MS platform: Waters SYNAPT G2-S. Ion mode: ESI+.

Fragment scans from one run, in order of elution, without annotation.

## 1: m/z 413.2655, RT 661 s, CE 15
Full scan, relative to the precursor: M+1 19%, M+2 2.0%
355.945 / 100%, 388.695 / 39%, 367.333 / 30%, 413.270 / 30%, 316.018 / 27%, 399.153 / 27%, 314.908 / 25%, 201.247 / 20%, 256.051 / 18%, 281.077 / 18%, 361.152 / 17%, 340.892 / 16%, 398.201 / 16%, 193.081 / 15%, 317.829 / 15%, 159.089 / 15%, 132.061 / 13%, 264.825 / 13%

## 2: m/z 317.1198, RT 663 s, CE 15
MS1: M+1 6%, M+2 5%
317.118 / 100%, 275.068 / 70%, 256.210 / 53%, 132.041 / 50%, 179.152 / 50%, 197.094 / 49%, 200.150 / 43%, 236.140 / 43%, 197.088 / 40%, 248.130 / 37%, 286.217 / 26%, 300.235 / 26%, 299.073 / 25%, 134.059 / 23%, 184.887 / 23%, 231.086 / 23%

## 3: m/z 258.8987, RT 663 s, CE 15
147.117 / 100%, 189.092 / 93%, 217.171 / 90%, 203.191 / 79%, 243.129 / 72%, 148.114 / 66%, 219.127 / 66%, 220.140 / 62%, 119.061 / 55%, 128.063 / 55%, 161.108 / 55%, 248.881 / 55%, 130.066 / 52%, 136.086 / 52%, 186.129 / 52%, 221.165 / 52%, 176.094 / 51%

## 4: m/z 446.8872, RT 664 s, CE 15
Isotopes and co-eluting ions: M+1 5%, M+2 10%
174.938 / 100%, 158.961 / 36%, 159.114 / 33%, 200.861 / 29%, 202.858 / 29%, 182.895 / 25%, 184.887 / 25%, 184.019 / 22%, 231.095 / 20%, 106.947 / 20%

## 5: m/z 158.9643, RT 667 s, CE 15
144.080 / 100%, 146.083 / 75%, 115.057 / 61%, 147.078 / 58%, 104.041 / 42%, 140.050 / 28%, 135.092 / 22%, 143.071 / 22%

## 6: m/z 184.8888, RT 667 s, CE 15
143.084 / 100%, 143.079 / 88%, 174.084 / 60%, 117.045 / 53%, 157.074 / 53%, 172.087 / 38%, 132.067 / 33%

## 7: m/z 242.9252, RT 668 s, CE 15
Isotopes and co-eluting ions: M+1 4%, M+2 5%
142.137 / 100%, 175.088 / 98%, 206.917 / 98%, 191.180 / 92%, 122.077 / 89%, 201.869 / 87%, 124.085 / 85%, 121.051 / 77%, 173.096 / 77%, 147.931 / 72%, 223.245 / 66%, 162.101 / 60%, 200.998 / 60%, 172.074 / 57%, 131.131 / 55%, 219.914 / 55%, 124.038 / 53%, 188.119 / 53%

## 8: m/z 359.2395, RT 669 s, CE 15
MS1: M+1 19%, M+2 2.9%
359.241 / 100%, 104.955 / 9%, 224.033 / 7%, 173.032 / 6%, 211.158 / 6%, 255.157 / 6%, 278.017 / 6%, 334.946 / 6%, 315.141 / 5%, 213.939 / 5%, 114.089 / 4%, 341.403 / 4%, 105.043 / 4%, 292.172 / 4%, 292.024 / 4%

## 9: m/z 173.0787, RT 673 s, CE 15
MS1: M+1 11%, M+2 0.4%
118.058 / 100%, 133.081 / 100%, 160.836 / 97%, 135.092 / 92%, 117.044 / 90%, 137.096 / 85%, 106.072 / 78%, 160.877 / 74%, 136.003 / 69%, 113.907 / 62%, 118.050 / 62%, 120.132 / 62%, 133.075 / 54%, 136.096 / 51%, 157.194 / 51%, 104.051 / 51%, 104.036 / 49%, 118.066 / 49%

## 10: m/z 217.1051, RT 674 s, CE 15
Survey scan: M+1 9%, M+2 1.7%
115.052 / 100%, 116.061 / 81%, 134.097 / 67%, 174.101 / 67%, 175.083 / 63%, 121.064 / 59%, 120.082 / 52%, 175.051 / 50%, 137.083 / 46%, 162.089 / 43%, 164.082 / 37%, 189.153 / 37%, 144.082 / 35%, 146.094 / 31%, 160.086 / 30%

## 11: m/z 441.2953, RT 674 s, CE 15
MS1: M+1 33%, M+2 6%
441.296 / 100%, 384.745 / 16%, 382.358 / 14%, 396.751 / 14%, 262.275 / 13%, 341.243 / 12%, 241.037 / 11%, 315.160 / 11%, 406.339 / 11%, 140.067 / 9%, 401.159 / 9%, 422.382 / 9%, 311.220 / 7%, 327.226 / 7%, 372.251 / 7%, 255.061 / 7%

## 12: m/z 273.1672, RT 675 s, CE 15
273.169 / 100%, 132.053 / 64%, 162.094 / 48%, 203.082 / 40%, 184.106 / 36%, 171.089 / 32%, 174.994 / 31%, 174.053 / 30%, 135.092 / 28%, 113.072 / 23%, 188.027 / 23%, 171.094 / 22%, 249.193 / 22%

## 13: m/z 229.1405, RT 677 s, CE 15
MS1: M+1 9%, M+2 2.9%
136.886 / 100%, 169.828 / 45%, 163.045 / 40%, 119.946 / 36%, 216.135 / 36%, 149.170 / 35%, 100.952 / 32%, 162.118 / 32%, 145.091 / 31%, 214.863 / 30%, 189.064 / 29%, 115.065 / 28%, 132.081 / 26%, 105.937 / 26%, 137.103 / 26%, 129.867 / 25%, 143.070 / 24%, 179.099 / 24%

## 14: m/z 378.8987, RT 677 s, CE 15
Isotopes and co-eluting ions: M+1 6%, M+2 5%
175.038 / 100%, 127.140 / 83%, 194.997 / 78%, 339.171 / 63%, 211.101 / 59%, 106.950 / 49%, 279.773 / 49%, 149.094 / 46%, 250.111 / 46%, 134.096 / 44%, 213.124 / 44%, 268.945 / 39%, 270.902 / 39%, 139.104 / 37%, 170.809 / 37%, 301.838 / 37%, 213.788 / 34%, 338.698 / 34%

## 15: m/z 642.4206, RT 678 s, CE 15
642.420 / 100%, 577.255 / 40%, 106.952 / 39%, 370.152 / 35%, 562.368 / 34%, 335.006 / 27%, 319.342 / 26%, 202.864 / 25%, 553.884 / 25%, 629.907 / 25%, 609.246 / 24%, 577.235 / 23%, 237.997 / 20%, 584.489 / 20%, 101.018 / 19%, 108.948 / 19%, 405.302 / 19%, 286.818 / 19%

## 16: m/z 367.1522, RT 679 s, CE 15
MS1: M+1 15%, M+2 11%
303.055 / 100%, 264.858 / 76%, 186.910 / 68%, 199.097 / 59%, 239.126 / 43%, 324.077 / 43%, 233.016 / 43%, 143.037 / 41%, 217.082 / 41%, 260.142 / 41%, 325.956 / 41%, 341.224 / 41%, 210.221 / 38%, 329.225 / 38%

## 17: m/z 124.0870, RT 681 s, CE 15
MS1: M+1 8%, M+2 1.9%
124.084 / 100%, 124.089 / 84%, 107.060 / 20%

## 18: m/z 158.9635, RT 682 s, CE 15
145.088 / 100%, 103.028 / 91%, 146.072 / 85%, 115.056 / 76%, 105.033 / 67%, 157.094 / 54%, 121.023 / 48%, 147.093 / 48%

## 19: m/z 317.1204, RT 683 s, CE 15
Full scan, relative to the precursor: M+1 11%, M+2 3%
317.119 / 100%, 162.035 / 45%, 278.286 / 39%, 134.085 / 28%, 176.109 / 25%, 229.080 / 25%, 229.778 / 25%, 274.183 / 20%

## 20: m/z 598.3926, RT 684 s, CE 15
122.925 / 100%, 174.939 / 69%, 598.393 / 68%, 106.952 / 56%, 417.993 / 52%, 268.854 / 49%, 226.950 / 43%, 158.963 / 40%, 273.128 / 31%, 166.084 / 29%, 441.939 / 29%, 280.861 / 26%, 350.732 / 24%, 108.948 / 23%, 313.336 / 23%, 534.224 / 23%, 201.860 / 21%, 326.851 / 21%

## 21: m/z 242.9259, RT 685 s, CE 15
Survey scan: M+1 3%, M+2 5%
124.088 / 100%, 109.065 / 50%, 187.087 / 49%, 119.075 / 48%, 231.812 / 43%, 174.111 / 39%, 205.061 / 38%, 188.106 / 35%, 144.055 / 34%, 229.144 / 29%, 171.102 / 24%, 183.099 / 24%, 226.087 / 24%, 228.102 / 24%, 159.090 / 23%, 201.112 / 22%, 212.125 / 22%, 233.160 / 21%

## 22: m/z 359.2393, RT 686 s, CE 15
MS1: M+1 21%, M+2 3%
359.240 / 100%, 119.088 / 10%, 318.852 / 6%, 231.119 / 3%, 351.212 / 3%, 352.707 / 3%, 332.383 / 3%, 149.192 / 3%, 344.860 / 3%, 237.143 / 3%, 213.111 / 3%, 341.197 / 2%, 175.986 / 2%, 206.098 / 2%, 179.211 / 2%, 268.298 / 2%, 218.800 / 2%, 246.161 / 2%

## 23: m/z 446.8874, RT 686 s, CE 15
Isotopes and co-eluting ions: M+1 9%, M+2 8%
423.753 / 100%, 200.861 / 84%, 439.404 / 61%, 107.964 / 59%, 185.893 / 59%, 266.080 / 57%, 316.870 / 45%, 195.969 / 43%, 384.321 / 43%, 351.768 / 41%, 198.238 / 39%, 106.950 / 36%, 267.187 / 36%, 152.899 / 34%, 184.885 / 32%

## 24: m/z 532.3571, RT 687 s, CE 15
174.967 / 100%, 346.411 / 93%, 340.069 / 90%, 516.717 / 90%, 532.351 / 87%, 216.837 / 77%, 287.118 / 77%, 473.335 / 77%, 439.823 / 70%, 365.084 / 67%, 156.863 / 63%, 501.506 / 63%, 439.193 / 60%, 349.027 / 57%, 338.790 / 50%, 177.083 / 47%

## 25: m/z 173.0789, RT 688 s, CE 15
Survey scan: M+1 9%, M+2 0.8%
133.893 / 100%, 138.129 / 95%, 135.054 / 79%, 158.068 / 76%, 140.865 / 74%, 136.089 / 71%, 143.097 / 71%, 103.923 / 68%, 117.057 / 68%, 141.070 / 68%, 160.838 / 66%, 105.056 / 58%, 157.870 / 58%, 116.115 / 49%, 158.086 / 47%, 115.055 / 45%, 137.093 / 44%, 104.914 / 44%

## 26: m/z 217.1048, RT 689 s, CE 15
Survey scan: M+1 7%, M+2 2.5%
217.106 / 100%, 109.011 / 72%, 177.051 / 69%, 134.084 / 61%, 175.095 / 46%, 131.076 / 36%, 128.064 / 34%, 135.090 / 31%, 136.096 / 31%, 163.132 / 30%, 178.160 / 30%, 176.076 / 27%, 115.054 / 25%, 143.077 / 25%, 165.069 / 25%, 188.113 / 23%

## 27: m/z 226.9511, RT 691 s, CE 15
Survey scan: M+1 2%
187.125 / 100%, 208.174 / 68%, 180.078 / 52%, 134.095 / 48%, 101.968 / 38%, 153.056 / 27%, 212.120 / 26%, 158.096 / 23%, 188.097 / 19%, 200.096 / 19%, 213.142 / 19%

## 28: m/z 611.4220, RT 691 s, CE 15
611.419 / 100%, 355.069 / 16%, 283.262 / 10%, 122.923 / 7%, 268.002 / 6%, 537.401 / 6%, 200.861 / 6%, 282.052 / 6%, 401.996 / 6%, 429.360 / 6%, 340.858 / 6%, 207.031 / 6%, 529.806 / 6%, 476.210 / 5%, 415.041 / 5%, 517.806 / 5%, 432.945 / 5%, 152.934 / 5%

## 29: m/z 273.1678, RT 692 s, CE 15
273.167 / 100%, 109.062 / 18%, 136.087 / 17%, 143.072 / 12%, 176.143 / 12%, 255.122 / 12%, 174.101 / 11%, 115.004 / 10%, 199.148 / 10%, 214.158 / 10%, 177.222 / 9%, 148.078 / 9%, 131.059 / 9%, 160.085 / 9%, 212.060 / 9%, 170.945 / 8%, 163.135 / 8%

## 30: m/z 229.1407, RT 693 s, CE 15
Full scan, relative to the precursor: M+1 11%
146.101 / 100%, 117.055 / 96%, 189.952 / 85%, 174.104 / 80%, 111.903 / 78%, 189.188 / 78%, 114.013 / 74%, 159.201 / 70%, 209.766 / 67%, 189.116 / 65%, 207.128 / 63%, 135.845 / 61%, 174.133 / 56%, 128.055 / 54%, 229.140 / 54%, 139.132 / 52%, 176.082 / 52%, 198.846 / 52%

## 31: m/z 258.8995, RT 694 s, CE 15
225.772 / 100%, 153.073 / 83%, 201.080 / 67%, 144.048 / 62%, 133.056 / 58%, 121.085 / 57%, 119.085 / 56%, 119.073 / 52%, 244.163 / 48%, 243.166 / 46%, 228.050 / 42%, 177.137 / 40%, 246.069 / 40%, 200.107 / 35%, 159.119 / 33%, 160.112 / 33%, 190.933 / 31%, 217.141 / 27%

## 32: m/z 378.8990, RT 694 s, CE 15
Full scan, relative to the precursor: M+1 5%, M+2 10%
252.110 / 100%, 119.087 / 90%, 171.061 / 71%, 334.135 / 58%, 279.090 / 46%, 184.885 / 33%, 174.166 / 31%, 245.075 / 31%, 352.014 / 29%, 364.191 / 27%

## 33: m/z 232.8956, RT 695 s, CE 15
174.127 / 100%, 109.074 / 76%, 134.096 / 54%, 137.079 / 46%, 147.092 / 44%, 202.049 / 44%, 131.948 / 43%, 174.101 / 40%, 134.100 / 35%, 118.068 / 34%, 177.139 / 32%, 191.115 / 32%, 137.107 / 24%, 107.084 / 22%, 145.090 / 22%, 105.071 / 21%, 128.034 / 21%

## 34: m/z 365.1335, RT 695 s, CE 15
365.133 / 100%, 253.124 / 94%, 313.044 / 87%, 350.163 / 87%, 297.018 / 77%, 245.154 / 71%, 257.788 / 68%, 188.074 / 61%, 232.093 / 61%, 233.856 / 48%, 159.080 / 45%, 324.130 / 45%

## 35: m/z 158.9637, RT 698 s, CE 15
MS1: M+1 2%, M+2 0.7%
143.074 / 100%, 151.023 / 40%, 106.052 / 39%, 123.079 / 25%

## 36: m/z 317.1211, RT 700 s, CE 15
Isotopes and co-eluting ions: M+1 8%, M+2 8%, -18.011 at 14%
302.082 / 100%, 159.165 / 97%, 261.131 / 83%, 134.097 / 71%, 105.072 / 63%, 150.101 / 63%, 262.144 / 60%, 191.090 / 48%

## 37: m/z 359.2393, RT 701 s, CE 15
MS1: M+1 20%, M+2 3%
359.239 / 100%, 222.965 / 11%, 188.116 / 9%, 260.094 / 8%, 289.958 / 8%, 207.038 / 7%, 349.248 / 7%, 157.963 / 7%, 166.791 / 6%, 228.819 / 6%, 156.175 / 6%, 276.077 / 6%, 350.654 / 6%, 218.846 / 6%, 262.757 / 5%, 126.985 / 5%, 167.794 / 5%, 169.045 / 5%

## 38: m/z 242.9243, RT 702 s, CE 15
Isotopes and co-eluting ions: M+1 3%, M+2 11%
202.006 / 100%, 160.098 / 90%, 188.143 / 85%, 189.189 / 82%, 226.161 / 79%, 158.084 / 69%, 189.134 / 69%, 143.071 / 64%, 157.077 / 59%, 186.128 / 59%, 124.089 / 54%, 137.106 / 54%, 227.164 / 54%, 138.106 / 49%, 160.164 / 49%, 202.050 / 49%, 120.053 / 46%, 216.028 / 41%

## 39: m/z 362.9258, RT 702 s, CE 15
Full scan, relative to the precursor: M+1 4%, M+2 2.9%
129.096 / 100%, 105.091 / 51%, 325.139 / 51%, 254.137 / 44%, 276.147 / 42%, 349.896 / 42%, 277.215 / 37%, 166.086 / 34%, 170.941 / 32%, 294.726 / 29%

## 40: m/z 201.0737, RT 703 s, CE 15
119.063 / 100%, 120.080 / 91%, 146.072 / 91%, 176.122 / 86%, 121.075 / 82%, 174.102 / 73%, 187.781 / 73%, 157.087 / 66%, 157.081 / 59%

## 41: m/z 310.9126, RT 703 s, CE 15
213.110 / 100%, 149.023 / 92%, 186.131 / 71%, 130.064 / 68%, 152.081 / 68%, 160.113 / 53%, 281.047 / 53%, 214.094 / 52%, 287.088 / 47%, 268.264 / 45%, 307.799 / 45%, 144.928 / 42%, 189.114 / 42%, 202.159 / 39%

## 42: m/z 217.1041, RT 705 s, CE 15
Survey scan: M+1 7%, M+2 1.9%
133.067 / 100%, 203.097 / 80%, 159.100 / 60%, 159.095 / 54%, 197.176 / 52%, 207.258 / 52%, 133.102 / 50%, 176.058 / 50%, 103.057 / 48%, 196.955 / 48%, 117.057 / 46%, 160.086 / 46%, 198.129 / 42%, 144.082 / 40%, 125.088 / 38%, 136.022 / 38%, 158.098 / 38%, 184.086 / 38%

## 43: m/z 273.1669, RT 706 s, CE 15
273.167 / 100%, 160.085 / 65%, 248.085 / 47%, 142.951 / 46%, 162.091 / 46%, 229.149 / 43%, 201.161 / 40%, 173.086 / 31%, 220.209 / 31%, 176.108 / 30%, 190.133 / 27%, 146.094 / 26%, 199.031 / 25%, 196.115 / 23%, 229.123 / 21%

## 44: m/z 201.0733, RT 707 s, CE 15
132.080 / 100%, 146.093 / 86%, 160.118 / 86%, 161.108 / 86%, 134.093 / 78%, 115.055 / 72%, 120.057 / 70%, 118.057 / 65%, 147.096 / 59%, 172.079 / 43%, 156.080 / 41%, 146.068 / 38%

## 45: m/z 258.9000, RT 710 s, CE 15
217.091 / 100%, 147.114 / 83%, 137.074 / 67%, 160.113 / 62%, 203.115 / 57%, 184.074 / 52%, 245.105 / 48%, 202.012 / 34%, 109.075 / 33%, 152.081 / 33%, 241.172 / 28%, 165.019 / 26%, 189.093 / 24%, 242.096 / 24%

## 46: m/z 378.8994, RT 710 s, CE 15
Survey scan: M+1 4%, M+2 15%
210.929 / 100%, 294.145 / 100%, 315.118 / 76%, 353.176 / 68%, 324.126 / 64%, 271.215 / 56%

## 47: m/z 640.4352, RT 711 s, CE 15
611.198 / 100%, 312.872 / 96%, 258.902 / 83%, 521.686 / 77%, 323.841 / 64%, 246.914 / 62%, 564.873 / 60%, 582.414 / 60%, 603.890 / 60%, 615.177 / 55%, 180.994 / 51%, 358.152 / 49%, 406.852 / 49%, 142.935 / 43%, 297.279 / 43%, 116.889 / 40%, 302.881 / 40%, 174.934 / 36%

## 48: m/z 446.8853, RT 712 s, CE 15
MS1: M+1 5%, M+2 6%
158.963 / 100%, 106.951 / 98%, 204.002 / 52%, 174.938 / 45%, 203.063 / 38%, 175.943 / 30%, 314.346 / 30%, 304.028 / 27%, 242.930 / 25%, 307.895 / 25%, 107.966 / 23%, 243.132 / 23%, 242.848 / 22%, 106.945 / 16%

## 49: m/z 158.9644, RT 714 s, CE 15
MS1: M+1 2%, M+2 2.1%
115.053 / 100%, 116.909 / 57%, 118.062 / 48%, 120.072 / 48%, 140.049 / 43%, 147.078 / 39%, 106.065 / 35%, 146.061 / 35%, 144.074 / 28%

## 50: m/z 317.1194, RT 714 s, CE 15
317.117 / 100%, 262.120 / 20%, 184.891 / 18%, 151.123 / 16%, 202.162 / 15%, 169.088 / 14%, 207.053 / 10%, 190.149 / 10%, 273.127 / 9%, 264.124 / 8%, 162.037 / 8%

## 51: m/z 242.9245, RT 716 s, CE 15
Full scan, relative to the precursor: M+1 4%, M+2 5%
124.087 / 100%, 241.012 / 71%, 211.797 / 65%, 176.985 / 56%, 182.897 / 54%, 199.011 / 52%, 186.104 / 46%, 186.078 / 44%, 175.068 / 43%, 160.113 / 43%, 183.067 / 42%, 191.891 / 42%, 155.995 / 41%, 186.802 / 39%, 214.134 / 37%, 222.952 / 37%, 165.111 / 34%, 186.082 / 34%

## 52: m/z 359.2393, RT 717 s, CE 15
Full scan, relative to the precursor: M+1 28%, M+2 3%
359.242 / 100%, 359.234 / 31%, 158.027 / 6%, 325.692 / 6%, 237.907 / 6%, 296.158 / 5%, 209.764 / 4%, 119.085 / 4%, 177.186 / 4%, 256.890 / 4%, 257.868 / 3%, 238.113 / 3%, 247.048 / 3%

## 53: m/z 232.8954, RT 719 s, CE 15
124.116 / 100%, 136.061 / 96%, 131.078 / 87%, 174.101 / 61%, 147.093 / 61%, 163.118 / 59%, 143.058 / 50%, 159.975 / 50%, 178.138 / 46%, 159.105 / 43%, 190.161 / 41%, 191.101 / 41%, 174.127 / 33%, 178.072 / 33%, 221.877 / 33%

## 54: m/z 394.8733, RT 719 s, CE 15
357.142 / 100%, 216.931 / 65%, 225.150 / 55%, 260.850 / 45%, 353.167 / 42%, 116.110 / 36%, 264.240 / 35%, 321.141 / 33%, 356.158 / 31%, 122.924 / 27%, 227.130 / 25%

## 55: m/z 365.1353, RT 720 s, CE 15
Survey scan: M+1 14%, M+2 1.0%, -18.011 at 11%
145.027 / 100%, 173.095 / 94%, 326.969 / 82%, 365.135 / 79%, 257.950 / 76%, 168.081 / 55%, 170.092 / 45%

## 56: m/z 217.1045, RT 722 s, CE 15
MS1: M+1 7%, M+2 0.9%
107.060 / 100%, 191.774 / 95%, 133.065 / 79%, 137.096 / 74%, 149.043 / 69%, 176.009 / 67%, 143.074 / 64%, 135.089 / 62%, 204.085 / 62%, 142.823 / 54%, 144.076 / 49%, 164.124 / 49%, 183.141 / 49%, 162.102 / 49%, 143.068 / 48%, 107.071 / 45%, 112.090 / 44%, 201.140 / 41%

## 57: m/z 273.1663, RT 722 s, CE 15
273.167 / 100%, 144.082 / 29%, 118.068 / 17%, 184.109 / 16%, 172.111 / 15%, 161.119 / 14%, 149.093 / 13%, 107.060 / 13%, 201.058 / 11%, 194.094 / 10%, 189.996 / 9%

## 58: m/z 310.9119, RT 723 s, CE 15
214.138 / 100%, 256.138 / 80%, 176.033 / 70%, 203.913 / 70%, 135.003 / 69%, 171.080 / 67%, 175.106 / 60%, 120.081 / 56%, 156.063 / 53%, 175.030 / 50%, 257.207 / 50%, 255.155 / 47%

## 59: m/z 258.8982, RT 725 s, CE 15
249.994 / 100%, 186.106 / 74%, 240.834 / 53%, 198.788 / 50%, 218.074 / 41%, 104.117 / 40%, 218.119 / 40%, 232.753 / 40%, 252.137 / 33%, 155.087 / 32%, 217.120 / 31%, 205.144 / 30%, 217.046 / 30%, 246.223 / 24%, 172.114 / 21%, 190.096 / 21%, 175.154 / 20%, 186.070 / 20%

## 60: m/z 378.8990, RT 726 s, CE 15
305.026 / 100%, 334.793 / 94%, 304.753 / 86%, 361.657 / 86%, 339.153 / 83%, 253.213 / 80%, 142.940 / 71%, 295.156 / 63%, 267.118 / 57%, 126.102 / 57%, 148.821 / 51%, 159.208 / 51%, 247.035 / 49%, 362.762 / 46%, 103.955 / 43%, 298.899 / 43%, 306.081 / 43%

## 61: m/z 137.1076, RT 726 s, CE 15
136.021 / 100%, 137.118 / 76%

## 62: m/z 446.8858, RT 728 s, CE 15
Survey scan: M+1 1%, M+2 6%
106.950 / 100%, 385.010 / 40%, 331.161 / 18%, 355.216 / 18%, 184.888 / 16%, 108.948 / 16%, 209.129 / 15%, 334.994 / 15%, 229.103 / 12%, 312.088 / 12%, 158.967 / 11%

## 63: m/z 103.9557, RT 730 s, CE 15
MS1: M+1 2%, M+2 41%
100.365 / 100%, 102.425 / 89%

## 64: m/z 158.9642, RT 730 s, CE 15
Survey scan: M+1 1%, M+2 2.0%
147.080 / 100%, 142.063 / 60%, 123.076 / 29%, 141.035 / 26%, 115.051 / 24%

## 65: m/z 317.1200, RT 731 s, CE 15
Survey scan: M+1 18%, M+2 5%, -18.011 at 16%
317.119 / 100%, 298.157 / 40%, 212.106 / 37%, 235.099 / 31%, 238.115 / 27%, 151.961 / 21%, 175.031 / 19%, 217.140 / 19%

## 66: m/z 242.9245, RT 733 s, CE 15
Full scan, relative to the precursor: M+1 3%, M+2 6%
112.153 / 100%, 116.879 / 93%, 133.078 / 93%, 197.143 / 90%, 229.185 / 90%, 105.974 / 78%, 139.122 / 71%, 189.140 / 71%, 230.052 / 68%, 113.138 / 61%, 118.975 / 61%, 135.008 / 61%, 147.116 / 61%, 175.093 / 61%, 199.107 / 59%, 214.058 / 59%, 109.105 / 58%, 136.045 / 56%

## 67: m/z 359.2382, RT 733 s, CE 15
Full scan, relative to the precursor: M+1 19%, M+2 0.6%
359.238 / 100%, 233.226 / 6%, 106.086 / 4%, 227.004 / 4%, 254.065 / 4%, 217.046 / 4%, 295.715 / 4%, 169.085 / 4%, 131.160 / 3%, 326.659 / 3%, 228.207 / 3%, 116.930 / 3%, 313.196 / 3%, 250.782 / 2%, 304.188 / 2%, 300.254 / 2%, 138.103 / 2%, 154.157 / 2%

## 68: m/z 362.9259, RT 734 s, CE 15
220.196 / 100%, 184.887 / 90%, 249.010 / 67%, 290.170 / 62%, 158.963 / 58%, 322.111 / 55%, 182.077 / 42%

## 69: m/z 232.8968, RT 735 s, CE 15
106.066 / 100%, 179.092 / 62%, 189.089 / 56%, 189.078 / 53%, 172.100 / 49%, 139.055 / 42%, 190.121 / 42%, 145.087 / 40%, 189.120 / 40%, 131.061 / 35%, 192.139 / 35%, 218.103 / 33%, 134.099 / 31%, 105.070 / 27%, 148.107 / 27%, 160.084 / 27%

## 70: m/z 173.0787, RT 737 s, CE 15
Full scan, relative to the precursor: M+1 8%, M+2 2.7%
118.065 / 100%, 144.081 / 100%, 122.085 / 67%, 159.101 / 61%, 173.080 / 54%, 134.097 / 50%

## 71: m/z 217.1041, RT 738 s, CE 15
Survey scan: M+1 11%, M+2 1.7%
160.087 / 100%, 162.094 / 78%, 217.106 / 78%, 135.013 / 74%, 131.073 / 69%, 161.109 / 69%, 177.050 / 64%, 174.115 / 62%, 158.071 / 62%, 150.026 / 59%, 116.052 / 59%, 188.068 / 56%, 177.058 / 48%, 135.957 / 47%, 201.138 / 44%

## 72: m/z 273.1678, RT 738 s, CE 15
273.166 / 100%, 256.174 / 27%, 158.096 / 26%, 201.233 / 25%, 131.060 / 24%, 233.140 / 22%, 159.084 / 21%, 244.019 / 21%, 148.020 / 19%, 185.118 / 17%, 182.090 / 14%, 216.054 / 13%, 172.103 / 13%, 107.077 / 12%, 260.200 / 12%, 150.079 / 11%, 145.080 / 11%, 123.080 / 10%

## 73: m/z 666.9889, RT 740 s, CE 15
283.261 / 100%, 178.971 / 85%, 122.926 / 74%, 158.962 / 60%, 191.014 / 57%, 200.864 / 57%, 123.942 / 51%, 258.901 / 49%, 552.419 / 49%, 189.017 / 46%, 124.922 / 45%, 296.096 / 37%, 498.814 / 37%, 312.950 / 35%, 423.704 / 35%, 193.992 / 34%, 532.425 / 34%, 258.821 / 29%

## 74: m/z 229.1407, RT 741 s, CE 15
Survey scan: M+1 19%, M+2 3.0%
229.142 / 100%, 191.887 / 99%, 187.122 / 91%, 172.111 / 85%, 137.035 / 81%, 113.152 / 77%, 210.050 / 75%, 184.127 / 73%, 182.057 / 70%, 200.015 / 62%, 213.761 / 62%, 173.095 / 60%, 147.176 / 58%, 140.846 / 56%, 145.149 / 56%, 198.090 / 56%, 161.106 / 54%, 219.976 / 54%
